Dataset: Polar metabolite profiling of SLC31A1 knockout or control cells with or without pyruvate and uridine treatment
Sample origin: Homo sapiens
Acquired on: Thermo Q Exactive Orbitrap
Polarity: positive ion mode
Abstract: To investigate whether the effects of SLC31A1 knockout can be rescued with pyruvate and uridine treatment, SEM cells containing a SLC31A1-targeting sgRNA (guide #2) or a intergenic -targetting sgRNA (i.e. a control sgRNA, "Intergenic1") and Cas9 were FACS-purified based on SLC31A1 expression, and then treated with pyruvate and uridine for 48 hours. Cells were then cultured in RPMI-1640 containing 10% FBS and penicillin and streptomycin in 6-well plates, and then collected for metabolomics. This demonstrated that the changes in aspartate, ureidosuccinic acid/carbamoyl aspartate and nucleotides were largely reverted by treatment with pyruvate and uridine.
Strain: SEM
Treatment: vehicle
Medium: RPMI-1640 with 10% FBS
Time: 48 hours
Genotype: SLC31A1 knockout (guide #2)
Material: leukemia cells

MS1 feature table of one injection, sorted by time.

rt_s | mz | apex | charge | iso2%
755 | 408.112 | 1.0e5 | - | -
755 | 380.081 | 9.8e4 | - | -
755 | 456.097 | 6.5e4 | - | -
755 | 434.127 | 5.0e4 | - | -
755 | 405.026 | 3.0e4 | - | -
755 | 401.010 | 2.6e4 | - | -
758 | 551.125 | 6.7e4 | - | -
758 | 503.064 | 5.2e4 | - | -
758 | 377.031 | 4.8e4 | - | -
758 | 405.008 | 4.6e4 | - | -
760 | 101.071 | 3.7e5 | - | -
760 | 498.109 | 8.4e4 | - | -
760 | 394.096 | 7.6e4 | - | -
760 | 598.067 | 5.2e4 | - | -
760 | 230.113 | 4.8e4 | - | -
760 | 535.093 | 4.0e4 | - | -
763 | 331.029 | 1.6e5 | 1 | -
763 | 386.995 | 1.1e5 | - | -
763 | 393.003 | 9.8e4 | - | -
763 | 396.075 | 6.5e4 | - | -
763 | 416.082 | 4.0e4 | - | -
763 | 387.053 | 3.1e4 | - | -
763 | 539.086 | 3.0e4 | - | -
763 | 442.084 | 3.0e4 | - | -
763 | 621.314 | 2.8e4 | - | -
766 | 347.071 | 1.2e5 | - | -
768 | 600.139 | 4.5e4 | - | -
768 | 539.122 | 2.7e4 | - | -
769 | 161.128 | 3.0e5 | - | -
769 | 144.102 | 1.2e5 | - | -
769 | 443.094 | 5.2e4 | - | -
769 | 557.072 | 3.1e4 | - | -
771 | 534.130 | 9.0e4 | - | -
771 | 520.104 | 5.5e4 | - | -
771 | 168.123 | 2.6e4 | - | -
772 | 552.120 | 4.0e4 | - | -
772 | 556.142 | 3.4e4 | - | -
772 | 398.071 | 2.8e4 | - | -
775 | 348.055 | 2.8e4 | - | -
777 | 455.080 | 4.4e4 | - | -
777 | 533.114 | 3.5e4 | - | -
777 | 514.103 | 2.9e4 | - | -
777 | 295.040 | 2.7e4 | - | -
778 | 361.037 | 2.0e5 | 1 | -
778 | 339.054 | 1.5e5 | 1 | -
778 | 356.081 | 1.5e5 | 1 | -
778 | 172.982 | 8.4e4 | - | -
778 | 233.041 | 2.9e4 | - | -
780 | 457.058 | 3.4e4 | - | -
780 | 425.083 | 2.8e4 | - | -
782 | 391.047 | 4.1e4 | - | -
782 | 158.118 | 2.7e4 | - | -
782 | 575.085 | 2.6e4 | - | -
783 | 373.036 | 3.3e4 | - | -
783 | 414.086 | 3.2e4 | - | -
783 | 386.091 | 3.0e4 | - | -
785 | 234.982 | 8.4e4 | - | -
785 | 678.124 | 3.1e4 | - | -
789 | 338.071 | 1.5e5 | 1 | -
791 | 343.026 | 8.3e4 | 1 | -
792 | 406.096 | 6.8e4 | - | -
794 | 411.052 | 3.3e4 | - | -
795 | 988.642 | 4.6e4 | - | -
795 | 988.515 | 3.1e4 | - | -
795 | 988.349 | 2.8e4 | - | -
797 | 347.071 | 8.2e4 | - | -
797 | 654.128 | 4.2e4 | - | -
797 | 988.819 | 3.2e4 | - | -
800 | 83.060 | 3.9e5 | - | -
800 | 118.086 | 3.4e5 | - | -
800 | 276.071 | 1.7e5 | 1 | -
800 | 184.181 | 1.6e5 | - | -
800 | 380.128 | 7.0e4 | - | -
800 | 988.701 | 4.9e4 | - | -
800 | 441.133 | 4.8e4 | - | -
800 | 385.071 | 4.7e4 | - | -
800 | 489.086 | 3.3e4 | - | -
800 | 407.053 | 3.1e4 | - | -
800 | 388.021 | 3.0e4 | - | -
800 | 322.056 | 2.8e4 | - | -
800 | 425.139 | 2.6e4 | - | -
802 | 665.126 | 3.8e5 | 1 | 9
802 | 194.045 | 1.7e5 | 1 | -
802 | 366.039 | 1.7e5 | 1 | -
802 | 212.055 | 1.3e5 | - | -
802 | 286.055 | 1.2e5 | - | -
802 | 258.061 | 9.7e4 | - | -
802 | 166.050 | 4.4e4 | - | -
802 | 339.102 | 4.3e4 | - | -
802 | 422.035 | 3.7e4 | - | -
802 | 240.050 | 3.3e4 | - | -
802 | 362.029 | 3.3e4 | - | -
802 | 461.053 | 3.0e4 | - | -
802 | 382.013 | 2.9e4 | - | -
802 | 176.034 | 2.6e4 | - | -
805 | 203.103 | 1.3e5 | - | -
805 | 456.097 | 8.4e4 | 1 | -
806 | 481.081 | 7.3e4 | - | -
806 | 988.759 | 3.4e4 | - | -
811 | 443.042 | 2.9e4 | - | -
814 | 84.081 | 2.7e4 | - | -
816 | 147.113 | 3.7e5 | 1 | -
816 | 154.124 | 1.1e5 | - | -
816 | 246.181 | 1.0e5 | - | -
816 | 136.100 | 5.0e4 | - | -
816 | 199.091 | 3.9e4 | - | -
816 | 154.130 | 3.0e4 | - | -
817 | 90.094 | 3.7e4 | - | -
819 | 993.500 | 2.6e4 | - | -
820 | 179.064 | 3.2e4 | - | -
822 | 366.065 | 3.7e5 | 1 | -
822 | 412.071 | 5.5e4 | - | -
822 | 393.003 | 5.1e4 | - | -
822 | 386.995 | 4.1e4 | - | -
822 | 432.097 | 2.9e4 | - | -
823 | 371.020 | 1.7e5 | 1 | -
823 | 349.039 | 8.0e4 | - | -
823 | 394.096 | 3.3e4 | - | -
825 | 714.971 | 3.1e4 | - | -
826 | 714.721 | 7.5e4 | - | -
826 | 714.804 | 6.8e4 | - | -
829 | 779.603 | 6.7e4 | - | -
831 | 857.563 | 3.1e4 | - | -
831 | 952.624 | 2.7e4 | - | -
831 | 142.086 | 2.6e4 | - | -
833 | 118.086 | 3.3e5 | - | -
833 | 779.876 | 3.3e4 | - | -
834 | 857.361 | 4.8e4 | - | -
834 | 229.199 | 4.5e4 | - | -
834 | 401.031 | 4.5e4 | - | -
834 | 396.075 | 3.7e4 | - | -
836 | 70.065 | 9.7e4 | - | -
836 | 343.026 | 7.8e4 | - | -
836 | 779.512 | 7.3e4 | - | -
836 | 714.637 | 7.3e4 | - | -
836 | 560.106 | 6.8e4 | - | -
836 | 779.693 | 6.6e4 | - | -
836 | 779.420 | 5.9e4 | - | -
836 | 281.028 | 3.5e4 | - | -
836 | 565.061 | 2.7e4 | - | -
837 | 321.044 | 6.4e4 | - | -
837 | 138.105 | 4.3e4 | - | -
837 | 147.055 | 3.4e4 | - | -
839 | 101.071 | 2.5e5 | - | -
839 | 185.118 | 5.6e4 | - | -
840 | 627.116 | 4.8e4 | - | -
840 | 175.106 | 4.3e4 | - | -
840 | 436.340 | 3.4e4 | - | -
840 | 163.075 | 3.1e4 | - | -
840 | 484.092 | 3.0e4 | - | -
842 | 116.107 | 3.6e4 | - | -
842 | 175.142 | 3.2e4 | - | -
843 | 175.111 | 2.1e5 | - | -
843 | 175.108 | 1.0e5 | - | -
843 | 714.554 | 5.8e4 | - | -
843 | 779.785 | 5.4e4 | - | -
843 | 75.075 | 4.9e4 | - | -
843 | 175.104 | 3.7e4 | - | -
843 | 160.133 | 2.9e4 | - | -
843 | 263.104 | 2.6e4 | - | -
843 | 198.055 | 2.6e4 | - | -
843 | 460.202 | 2.6e4 | - | -
843 | 430.080 | 2.6e4 | - | -
845 | 158.092 | 4.1e5 | 1 | -
845 | 118.086 | 3.9e5 | - | -
845 | 197.101 | 3.8e5 | 1 | -
845 | 175.127 | 2.6e5 | - | -
845 | 167.104 | 1.3e5 | - | -
845 | 175.056 | 8.3e4 | - | -
845 | 185.120 | 8.3e4 | - | -
845 | 185.135 | 8.3e4 | - | -
845 | 253.096 | 8.2e4 | - | -
845 | 163.071 | 5.7e4 | - | -
845 | 175.131 | 5.4e4 | - | -
845 | 241.154 | 5.0e4 | - | -
845 | 238.115 | 4.8e4 | - | -
845 | 219.109 | 4.7e4 | - | -
845 | 175.134 | 4.5e4 | - | -
845 | 175.101 | 4.1e4 | - | -
845 | 73.063 | 3.9e4 | - | -
845 | 185.059 | 3.5e4 | - | -
845 | 89.071 | 3.4e4 | - | -
845 | 213.075 | 3.2e4 | - | -
845 | 168.085 | 3.1e4 | - | -
845 | 478.081 | 3.0e4 | - | -
845 | 237.169 | 2.9e4 | - | -
845 | 186.149 | 2.7e4 | - | -
845 | 235.056 | 2.7e4 | - | -
845 | 74.023 | 2.7e4 | - | -
845 | 247.088 | 2.7e4 | - | -
845 | 200.128 | 2.7e4 | - | -
846 | 130.097 | 3.3e5 | 1 | -
846 | 184.130 | 2.1e5 | - | -
846 | 70.065 | 1.9e5 | - | -
846 | 219.082 | 1.3e5 | - | -
846 | 159.149 | 6.5e4 | - | -
846 | 187.131 | 6.1e4 | - | -
846 | 157.108 | 6.0e4 | - | -
846 | 311.178 | 5.5e4 | - | -
846 | 828.085 | 4.7e4 | - | -
